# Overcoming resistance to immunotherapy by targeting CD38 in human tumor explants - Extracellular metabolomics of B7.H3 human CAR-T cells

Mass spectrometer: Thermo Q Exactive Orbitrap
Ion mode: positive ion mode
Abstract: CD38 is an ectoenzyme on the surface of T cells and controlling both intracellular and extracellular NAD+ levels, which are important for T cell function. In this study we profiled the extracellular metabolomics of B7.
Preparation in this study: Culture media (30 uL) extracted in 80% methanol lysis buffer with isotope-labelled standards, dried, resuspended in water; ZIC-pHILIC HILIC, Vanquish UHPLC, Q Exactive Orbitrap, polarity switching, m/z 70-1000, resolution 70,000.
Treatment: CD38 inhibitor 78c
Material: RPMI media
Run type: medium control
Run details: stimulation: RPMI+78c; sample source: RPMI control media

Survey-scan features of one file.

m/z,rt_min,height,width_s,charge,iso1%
155.045,8.53,1.0e7,9,1,7
148.097,8.53,8.6e6,9,1,8
277.103,8.53,4.9e6,13,1,12
194.103,8.55,8.0e7,18,1,8
176.092,8.55,4.2e7,15,1,7
212.095,8.57,7.6e7,13,1,8
282.118,8.57,4.3e7,9,1,11
264.108,8.57,2.3e7,9,-,-
114.066,8.59,9.7e6,5,-,-
309.127,8.59,8.0e6,5,-,-
342.120,8.59,6.7e6,7,1,12
203.053,8.59,5.5e6,6,1,7
205.119,8.59,4.1e6,11,1,9
166.087,8.59,3.7e6,7,-,-
302.071,8.63,1.1e7,9,-,-
386.147,8.65,2.2e7,11,1,14
219.098,8.65,9.6e6,15,1,8
202.035,8.65,7.6e6,13,1,8
319.077,8.65,6.6e6,11,1,15
385.150,8.65,5.4e6,13,-,-
294.118,8.67,1.1e7,13,1,12
276.108,8.67,4.4e6,13,1,10
104.107,8.74,1.1e8,5,-,-
180.087,8.76,9.1e6,23,1,8
158.118,8.76,8.3e6,9,1,9
200.165,8.76,4.7e6,10,1,14
713.067,8.78,1.8e7,21,-,-
130.050,8.78,1.4e7,17,1,6
198.098,8.78,1.2e7,14,1,6
162.076,8.78,1.1e7,41,1,7
144.102,8.78,5.0e6,10,1,9
444.057,8.78,4.3e6,19,-,-
122.071,8.78,4.2e6,5,-,-
264.054,8.78,4.0e6,13,1,11
86.060,8.80,6.6e6,3,-,-
446.054,8.80,4.7e6,21,-,-
104.103,8.80,4.1e6,15,-,-
133.074,8.80,3.7e6,5,-,-
340.047,8.82,3.8e6,21,-,-
104.104,8.84,8.2e6,13,-,-
338.050,8.84,5.2e6,18,-,-
132.061,8.84,4.5e6,6,-,-
120.066,8.86,1.7e8,10,1,5
133.080,8.86,2.9e7,5,-,-
102.055,8.86,2.6e7,9,1,5
86.060,8.86,2.5e7,5,-,-
711.070,8.86,1.4e7,21,-,-
715.064,8.86,1.4e7,20,1,9
709.073,8.86,8.1e6,20,1,8
125.076,8.86,8.1e6,11,-,-
499.058,8.86,5.2e6,17,-,-
497.061,8.86,4.1e6,18,-,-
501.055,8.86,4.0e6,17,-,-
719.059,8.86,3.8e6,17,-,-
104.107,8.88,1.1e9,11,1,6
156.077,8.88,8.9e8,15,1,6
110.071,8.88,1.5e8,15,1,6
74.060,8.88,1.4e7,5,1,5
129.066,8.90,1.7e7,5,-,-
133.074,8.90,8.8e6,7,-,-
132.066,8.92,9.9e8,11,1,5
132.077,8.92,9.2e8,9,1,4
258.110,8.92,1.4e8,13,1,9
86.060,8.92,3.6e7,10,1,6
122.071,8.92,2.1e7,7,1,9
118.079,8.92,1.4e7,15,-,-
114.066,8.92,1.1e7,8,1,5
146.081,8.92,1.0e7,22,-,-
178.059,8.92,1.0e7,10,1,7
157.074,8.92,8.6e6,16,-,-
156.084,8.92,5.2e6,16,-,-
165.088,8.94,7.7e7,17,-,-
114.055,8.94,1.9e7,13,1,6
292.156,8.94,1.0e7,11,-,-
158.081,8.94,4.6e6,24,-,-
105.104,8.94,4.4e6,11,-,-
265.112,8.95,8.6e7,13,1,11
441.163,8.95,1.8e7,14,1,20
144.048,8.95,9.9e6,15,-,-
111.055,8.95,8.0e6,15,-,-
144.066,8.95,5.8e6,31,-,-
132.086,8.95,5.6e6,7,-,-
105.110,8.97,4.9e7,6,-,-
132.072,8.97,7.6e6,6,-,-
132.062,8.97,5.8e6,8,-,-
83.060,8.97,4.9e6,34,-,-
90.055,9.01,5.0e7,7,1,4
129.066,9.03,9.1e7,11,1,5
164.092,9.03,7.4e6,14,1,8
94.062,9.03,4.2e6,11,-,-
309.129,9.05,5.4e7,10,1,12
90.055,9.05,4.8e7,7,1,4
217.130,9.05,1.2e7,13,1,9
291.119,9.07,6.9e6,10,1,13
176.092,9.09,3.9e7,9,1,8
146.092,9.09,5.0e6,5,-,-
297.057,9.13,4.4e7,8,1,9
391.102,9.13,3.9e7,10,1,13
386.146,9.13,2.3e7,11,1,14
203.053,9.13,1.9e7,8,1,8
